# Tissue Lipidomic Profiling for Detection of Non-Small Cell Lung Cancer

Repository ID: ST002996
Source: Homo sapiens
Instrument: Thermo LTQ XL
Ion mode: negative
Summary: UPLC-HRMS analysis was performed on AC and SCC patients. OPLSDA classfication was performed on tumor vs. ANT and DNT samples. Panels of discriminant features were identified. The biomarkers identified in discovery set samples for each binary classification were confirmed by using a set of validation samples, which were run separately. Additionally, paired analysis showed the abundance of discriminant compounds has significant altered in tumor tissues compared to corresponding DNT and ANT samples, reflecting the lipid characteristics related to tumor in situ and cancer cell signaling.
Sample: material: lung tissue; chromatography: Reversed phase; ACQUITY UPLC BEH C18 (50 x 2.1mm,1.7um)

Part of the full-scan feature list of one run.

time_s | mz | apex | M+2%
925 | 139.0058 | 3.7e5 | -
925 | 134.8934 | 3.3e5 | -
925 | 178.8581 | 1.5e5 | -
925 | 131.0349 | 8.5e4 | -
925 | 154.0399 | 8.3e4 | -
925 | 808.5248 | 7.6e4 | -
925 | 843.0412 | 7.2e4 | -
927 | 829.5326 | 1.5e5 | -
927 | 795.5190 | 6.2e4 | -
929 | 293.1757 | 5.8e5 | -
929 | 181.0789 | 1.4e5 | -
929 | 804.5241 | 9.4e4 | -
929 | 816.0287 | 5.6e4 | -
929 | 117.0194 | 5.5e4 | -
929 | 239.1286 | 5.5e4 | -
931 | 532.1772 | 1.9e5 | -
931 | 221.0243 | 1.5e5 | -
931 | 817.5330 | 1.2e5 | -
931 | 181.0624 | 1.2e5 | -
931 | 830.5383 | 1.1e5 | -
931 | 221.1542 | 9.3e4 | -
931 | 897.0545 | 8.2e4 | -
931 | 548.1497 | 7.7e4 | -
931 | 725.4931 | 6.7e4 | -
931 | 515.9896 | 5.8e4 | -
931 | 479.0158 | 5.7e4 | -
932 | 131.0350 | 8.9e4 | -
932 | 280.0926 | 6.2e4 | -
934 | 139.0058 | 3.2e5 | -
934 | 367.2644 | 1.9e5 | -
934 | 821.5326 | 1.1e5 | -
935 | 294.1790 | 1.1e5 | -
935 | 174.8282 | 1.1e5 | -
935 | 275.9941 | 8.9e4 | -
935 | 635.2951 | 7.9e4 | -
935 | 381.0985 | 5.6e4 | -
935 | 145.0858 | 5.5e4 | -
936 | 179.0349 | 5.7e4 | -
937 | 236.1050 | 1.5e5 | -
937 | 204.9397 | 6.3e4 | -
937 | 797.0286 | 5.8e4 | -
938 | 140.0705 | 7.3e5 | -
938 | 145.0507 | 1.3e5 | -
938 | 199.8042 | 1.1e5 | -
939 | 481.0161 | 5.3e4 | -
941 | 158.9775 | 9.5e4 | -
941 | 368.2678 | 6.5e4 | -
941 | 202.9389 | 6.3e4 | -
941 | 810.0362 | 5.7e4 | -
941 | 822.5382 | 5.5e4 | -
942 | 530.1774 | 2.0e5 | -
942 | 177.0296 | 6.2e4 | -
942 | 724.9105 | 6.0e4 | -
942 | 843.5469 | 5.4e4 | -
942 | 381.2800 | 5.3e4 | -
943 | 818.5390 | 7.9e4 | -
944 | 181.0621 | 1.4e5 | -
944 | 174.8280 | 1.3e5 | -
944 | 512.9902 | 6.1e4 | -
944 | 723.4789 | 5.6e4 | -
944 | 201.1124 | 5.6e4 | -
945 | 373.1413 | 1.9e5 | -
945 | 119.0336 | 7.5e4 | -
945 | 517.9897 | 7.4e4 | -
945 | 501.9507 | 6.7e4 | -
945 | 227.0569 | 5.5e4 | -
946 | 531.1738 | 7.8e5 | -
946 | 195.8102 | 2.0e5 | -
946 | 379.1022 | 1.0e5 | -
946 | 242.9431 | 8.7e4 | -
946 | 503.9476 | 7.8e4 | -
946 | 377.1108 | 7.0e4 | -
948 | 547.1463 | 3.2e5 | -
948 | 197.8072 | 2.4e5 | -
948 | 707.1837 | 1.0e5 | -
948 | 145.0504 | 9.4e4 | -
948 | 147.0552 | 8.9e4 | -
948 | 467.9710 | 8.3e4 | -
948 | 439.0875 | 7.7e4 | -
948 | 197.8513 | 7.1e4 | -
948 | 165.0186 | 7.1e4 | -
948 | 191.0453 | 6.3e4 | -
948 | 895.0396 | 5.5e4 | -
948 | 196.8419 | 5.4e4 | -
949 | 377.0607 | 8.0e4 | -
949 | 429.9971 | 7.7e4 | -
950 | 197.0659 | 1.1e5 | -
950 | 340.1298 | 7.4e4 | -
951 | 137.0232 | 1.9e5 | -
951 | 181.0790 | 1.5e5 | -
951 | 423.3272 | 7.9e4 | -
951 | 151.0501 | 7.0e4 | -
951 | 139.0501 | 5.8e4 | -
951 | 173.8304 | 5.7e4 | -
953 | 341.1262 | 2.4e5 | -
953 | 145.0505 | 1.1e5 | -
953 | 221.0462 | 6.8e4 | -
953 | 183.0038 | 5.3e4 | -
955 | 269.9599 | 1.5e5 | -
955 | 465.9737 | 1.2e5 | -
957 | 131.0351 | 1.3e5 | -
957 | 539.0630 | 6.3e4 | -
957 | 103.0386 | 5.3e4 | -
959 | 307.9337 | 1.1e5 | -
959 | 407.1688 | 9.7e4 | -
959 | 123.0186 | 8.6e4 | -
959 | 219.0513 | 6.4e4 | -
959 | 177.0185 | 5.9e4 | -
960 | 112.9801 | 8.6e4 | -
960 | 188.8867 | 6.5e4 | -
960 | 154.0135 | 5.4e4 | -
961 | 181.0790 | 1.5e5 | -
961 | 482.1265 | 7.2e4 | -
961 | 222.0415 | 5.4e4 | -
963 | 212.9872 | 8.0e4 | -
963 | 341.0873 | 7.7e4 | -
963 | 153.0294 | 7.4e4 | -
963 | 317.0505 | 6.0e4 | -
963 | 249.1147 | 5.9e4 | -
964 | 736.1374 | 7.7e4 | -
965 | 134.0460 | 6.5e4 | -
965 | 377.1108 | 6.4e4 | -
965 | 528.0851 | 5.2e4 | -
967 | 174.8281 | 1.8e5 | -
967 | 126.0184 | 6.5e4 | -
967 | 461.0476 | 6.4e4 | -
967 | 136.0392 | 5.8e4 | -
967 | 475.2553 | 5.6e4 | -
970 | 305.9367 | 1.6e5 | -
970 | 289.0554 | 6.3e4 | -
970 | 223.1335 | 5.3e4 | -
971 | 145.0506 | 1.2e5 | -
972 | 130.0497 | 6.8e4 | -
973 | 122.0346 | 1.7e5 | -
973 | 181.0791 | 1.4e5 | -
973 | 188.8867 | 7.1e4 | -
974 | 139.0058 | 3.2e5 | -
974 | 295.2278 | 5.7e4 | -
974 | 154.0134 | 5.5e4 | -
974 | 479.0156 | 5.3e4 | -
974 | 205.0512 | 5.2e4 | -
975 | 131.0351 | 1.3e5 | -
975 | 170.0460 | 5.6e4 | -
978 | 145.0504 | 8.3e4 | -
978 | 149.0232 | 7.0e4 | -
978 | 207.0304 | 5.7e4 | -
978 | 212.0568 | 5.6e4 | -
979 | 139.0058 | 3.2e5 | -
979 | 222.8776 | 7.5e4 | -
979 | 325.2174 | 6.4e4 | -
979 | 177.0296 | 5.3e4 | -
980 | 429.1250 | 8.3e4 | -
980 | 377.1107 | 6.2e4 | -
980 | 149.9934 | 5.4e4 | -
981 | 181.0782 | 1.6e5 | -
981 | 112.9880 | 8.6e4 | -
981 | 197.0820 | 5.2e4 | -
982 | 140.0705 | 6.8e5 | -
982 | 184.8888 | 5.6e4 | -
984 | 201.1124 | 5.5e4 | -
986 | 145.0503 | 9.4e4 | -
986 | 112.9802 | 8.7e4 | -
986 | 227.0567 | 5.7e4 | -
987 | 115.9193 | 5.2e5 | -
987 | 279.9885 | 7.5e4 | -
987 | 158.8920 | 6.5e4 | -
987 | 192.8895 | 5.5e4 | -
988 | 198.8390 | 5.6e4 | -
989 | 181.0789 | 1.8e5 | -
989 | 369.1209 | 7.9e4 | -
990 | 427.1288 | 1.1e5 | -
990 | 724.9101 | 5.4e4 | -
992 | 539.1384 | 5.8e4 | -
992 | 163.0390 | 5.7e4 | -
994 | 432.1441 | 6.1e4 | -
995 | 139.0058 | 3.1e5 | -
995 | 213.0410 | 5.5e4 | -
995 | 189.0409 | 5.4e4 | -
996 | 181.0624 | 1.4e5 | -
996 | 308.9514 | 6.1e4 | -
996 | 193.0511 | 5.6e4 | -
996 | 144.9906 | 5.3e4 | -
996 | 172.0969 | 5.2e4 | -
997 | 100.9322 | 1.8e5 | -
997 | 187.8879 | 5.6e4 | -
999 | 720.2056 | 6.0e4 | -
1000 | 131.0348 | 1.0e5 | -
1000 | 475.2552 | 6.7e4 | -
1001 | 112.9804 | 1.2e5 | -
1001 | 126.9085 | 5.5e4 | -
1002 | 112.9888 | 8.2e4 | -
1003 | 125.0231 | 7.0e4 | -
1004 | 181.0815 | 6.8e4 | -
1007 | 174.0300 | 6.0e4 | -
1007 | 221.0461 | 5.5e4 | -
1008 | 140.0705 | 6.8e5 | -
1008 | 126.8989 | 5.7e4 | -
1008 | 149.9934 | 5.4e4 | -
1009 | 145.0506 | 1.3e5 | -
1009 | 354.7047 | 6.9e4 | -
